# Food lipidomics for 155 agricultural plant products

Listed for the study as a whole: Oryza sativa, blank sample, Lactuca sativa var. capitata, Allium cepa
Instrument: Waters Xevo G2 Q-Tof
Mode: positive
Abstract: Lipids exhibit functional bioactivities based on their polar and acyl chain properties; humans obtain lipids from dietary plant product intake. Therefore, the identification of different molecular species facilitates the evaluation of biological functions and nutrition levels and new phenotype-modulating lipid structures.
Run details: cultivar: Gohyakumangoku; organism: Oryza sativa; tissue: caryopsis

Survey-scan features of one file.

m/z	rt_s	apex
698.662	452	8.1e2
371.322	452	6.2e2
449.329	453	7.3e2
881.770	454	6.5e2
905.796	454	6.3e2
171.140	454	6.3e2
190.961	455	1.5e3
982.254	455	1.3e3
227.125	455	1.3e3
980.277	455	1.0e3
193.119	455	7.6e2
420.320	455	1.6e3
982.282	455	8.3e2
229.141	455	6.9e2
167.108	455	6.7e2
190.951	455	6.0e2
195.125	455	1.2e3
698.669	455	7.8e2
139.049	455	7.8e2
201.115	455	7.5e2
1012.826	455	7.1e2
867.728	455	6.5e2
241.137	455	1.0e3
866.699	455	7.9e2
255.161	455	6.4e2
895.757	456	1.1e3
616.569	456	9.2e2
932.822	456	7.4e2
981.271	456	7.2e2
227.128	456	1.4e3
155.106	456	6.7e2
729.627	456	1.0e3
139.075	456	1.0e3
338.344	456	8.5e2
919.781	457	1.3e3
888.755	457	1.0e3
193.147	457	9.5e2
678.578	457	8.1e2
959.827	457	8.0e2
251.187	458	1.6e3
